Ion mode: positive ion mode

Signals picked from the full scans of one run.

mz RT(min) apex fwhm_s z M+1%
599.167 3.24 8.1e0 4 - -
444.033 3.24 5.1e0 2 - -
117.935 3.25 5.1e0 8 - -
111.989 3.26 9.1e0 4 - -
182.993 3.27 1.4e1 4 - -
114.974 3.30 1.8e1 3 - -
100.514 3.30 9.7e0 18 - -
110.019 3.30 8.1e0 5 - -
313.918 3.31 4.1e0 4 - -
514.046 3.32 9.1e0 4 - -
305.163 3.33 4.1e1 3 - -
209.156 3.34 1.8e1 2 - -
155.004 3.36 3.3e1 6 - -
345.227 3.36 8.1e0 3 - -
605.203 3.36 8.1e0 3 - -
145.089 3.36 7.2e0 4 - -
158.001 3.37 1.0e1 4 - -
186.970 3.39 1.7e1 6 - -
144.067 3.40 6.4e0 3 - -
140.962 3.41 5.1e0 6 - -
383.271 3.42 6.1e0 4 - -
130.972 3.43 3.2e1 31 - -
115.968 3.43 9.4e0 7 - -
161.066 3.43 9.1e0 5 - -
202.022 3.44 4.1e0 5 - -
217.092 3.45 4.1e0 3 - -
155.008 3.46 3.1e1 10 - -
286.188 3.46 5.8e0 3 - -
474.288 3.49 6.1e0 2 - -
102.095 3.50 2.9e1 7 - -
186.962 3.50 2.2e1 5 - -
195.927 3.53 4.1e0 3 - -
107.071 3.53 7.0e0 6 - -
117.967 3.55 5.1e0 2 - -
128.957 3.56 3.6e1 15 - -
115.973 3.56 1.0e1 5 - -
142.968 3.59 5.1e0 3 - -
681.100 3.59 2.1e1 2 - -
186.966 3.59 1.6e1 8 - -
457.119 3.59 7.1e0 4 - -
1215.225 3.60 2.3e1 3 - -
201.017 3.61 2.0e1 7 - -
725.085 3.61 4.1e0 4 - -
128.960 3.63 3.6e1 4 - -
112.024 3.63 8.4e0 7 - -
130.159 3.64 2.1e1 6 - -
185.990 3.64 1.6e1 5 - -
102.093 3.65 2.5e1 5 - -
139.969 3.69 1.4e1 3 - -
110.023 3.69 1.2e1 17 - -
114.975 3.69 1.0e1 13 - -
147.051 3.70 3.4e1 3 - -
436.182 3.70 1.6e1 5 - -
117.940 3.70 5.1e0 4 - -
128.959 3.70 3.6e1 3 - -
565.164 3.70 1.2e1 5 - -
112.961 3.70 6.4e0 4 - -
437.209 3.72 1.8e1 2 - -
668.342 3.72 1.2e1 3 - -
186.961 3.74 2.6e1 4 - -
130.973 3.75 3.4e1 32 - -
263.147 3.75 5.9e0 2 - -
667.848 3.76 2.4e1 3 - -
112.019 3.77 1.3e1 8 - -
114.977 3.78 7.1e0 5 - -
102.097 3.79 2.4e1 18 - -
293.126 3.80 3.4e1 3 - -
1215.232 3.80 3.1e1 5 - -
614.168 3.80 2.8e1 4 - -
128.958 3.80 2.8e1 5 - -
608.113 3.81 3.2e1 5 - -
636.092 3.81 1.1e1 4 - -
182.986 3.84 1.3e1 4 - -
388.261 3.85 3.0e1 4 - -
112.021 3.85 1.8e1 5 - -
583.358 3.85 1.4e1 4 - -
186.971 3.85 1.3e1 6 - -
408.188 3.86 4.3e1 4 - -
564.156 3.86 3.3e1 5 - -
592.126 3.87 3.3e1 3 - -
207.144 3.87 1.9e1 3 - -
565.501 3.87 1.1e1 4 - -
445.122 3.87 1.1e1 3 - -
619.089 3.88 3.1e1 2 - -
618.085 3.88 3.0e1 2 - -
341.151 3.88 3.0e1 3 - -
587.143 3.88 2.7e1 4 - -
185.988 3.88 1.1e1 5 - -
215.082 3.89 3.1e1 2 - -
379.188 3.89 1.3e1 4 - -
177.064 3.91 7.4e0 4 - -
667.093 3.92 2.3e1 5 - -
635.159 3.92 1.2e1 2 - -
333.054 3.92 2.0e1 4 - -
663.083 3.92 1.7e1 3 - -
1223.338 3.92 9.1e0 3 - -
111.992 3.92 6.1e0 5 - -
451.132 3.93 1.0e1 5 - -
111.982 3.93 7.1e0 5 - -
110.022 3.96 9.1e0 10 - -
727.220 3.97 3.2e1 4 - -
112.016 3.99 9.2e0 5 - -
128.958 4.00 3.3e1 13 - -
186.968 4.00 2.3e1 6 - -
145.933 4.00 1.1e1 3 - -
102.095 4.01 2.9e1 12 - -
182.991 4.01 1.3e1 6 - -
201.014 4.01 1.2e1 5 - -
227.176 4.02 1.5e1 3 - -
440.125 4.02 9.1e0 2 - -
185.989 4.03 1.0e1 4 - -
110.028 4.03 9.7e0 5 - -
272.125 4.03 2.9e1 3 - -
102.097 4.03 2.3e1 4 - -
403.266 4.03 1.1e1 4 - -
114.978 4.03 6.6e0 3 - -
452.233 4.05 3.2e1 3 - -
1129.324 4.06 1.1e1 2 - -
957.150 4.07 2.8e1 3 - -
677.147 4.08 2.3e1 3 - -
581.149 4.08 1.7e1 4 - -
1407.213 4.08 1.5e1 2 - -
342.085 4.08 1.8e1 4 - -
293.074 4.09 3.0e1 3 - -
612.173 4.09 2.1e1 5 - -
111.021 4.11 2.3e1 3 - -
465.108 4.11 1.6e1 2 - -
107.070 4.11 4.1e0 3 - -
152.054 4.12 1.2e1 2 - -
451.927 4.12 7.1e0 2 - -
844.133 4.12 4.1e0 4 - -
112.026 4.13 6.1e0 6 - -
112.021 4.13 1.2e1 4 - -
185.988 4.15 1.0e1 5 - -
114.972 4.15 6.9e0 6 - -
117.960 4.15 5.1e0 4 - -
201.018 4.16 1.4e1 5 - -
664.089 4.17 4.5e1 4 - -
1187.207 4.17 5.1e0 4 - -
461.271 4.18 7.1e0 3 - -
128.957 4.20 3.4e1 10 - -
634.227 4.22 2.9e1 4 - -
130.970 4.22 2.7e1 12 - -
758.251 4.23 1.3e1 4 - -
112.022 4.23 9.1e0 4 - -
155.005 4.26 3.2e1 5 - -
1213.303 4.27 2.0e1 3 - -
1246.285 4.27 1.3e1 3 - -
142.968 4.27 8.1e0 3 - -
633.130 4.28 2.7e1 4 - -
102.098 4.28 2.6e1 4 - -
651.098 4.29 4.1e1 4 - -
618.159 4.29 2.3e1 5 - -
567.043 4.30 4.7e0 4 - -
325.055 4.30 2.6e1 3 - -
694.102 4.30 1.1e1 4 - -
279.181 4.32 2.8e1 2 - -
577.170 4.32 1.4e1 3 - -
114.975 4.32 6.1e0 7 - -
107.080 4.32 5.1e0 6 - -
100.516 4.33 5.1e0 5 - -
482.238 4.34 3.4e1 4 - -
359.235 4.34 1.3e1 4 - -
741.209 4.35 4.2e1 4 - -
186.964 4.36 2.3e1 3 - -
115.965 4.36 9.1e0 7 - -
155.007 4.37 3.0e1 6 - -
810.124 4.38 3.4e1 4 - -
111.021 4.38 2.9e1 4 - -
158.010 4.38 6.1e0 3 - -
143.973 4.38 6.1e0 4 - -
593.153 4.39 1.3e1 4 - -
147.053 4.40 1.1e1 6 - -
666.125 4.41 8.1e0 3 - -
340.057 4.41 2.7e1 5 - -
786.225 4.41 1.9e1 3 - -
664.107 4.41 1.5e1 3 - -
156.970 4.41 5.1e0 5 - -
219.111 4.42 3.8e1 4 - -
841.135 4.42 3.4e1 4 - -
373.256 4.42 2.1e1 3 - -
186.969 4.44 1.9e1 4 - -
759.194 4.45 1.0e1 3 - -
112.023 4.46 1.3e1 4 - -
128.955 4.46 3.7e1 6 - -
130.973 4.46 3.3e1 20 - -
577.168 4.46 1.9e1 5 - -
303.063 4.48 3.6e1 3 - -
110.024 4.48 1.4e1 8 - -
736.759 4.49 3.0e1 3 3 94
737.421 4.49 2.0e1 4 - -
142.970 4.49 7.1e0 9 - -
801.230 4.51 3.3e1 3 - -
201.021 4.51 2.0e1 7 - -
201.014 4.52 1.8e1 4 - -
682.154 4.52 3.0e1 2 - -
515.249 4.52 1.5e1 3 - -
115.969 4.52 1.1e1 10 - -
701.138 4.52 9.1e0 4 - -
580.189 4.53 1.1e1 4 - -
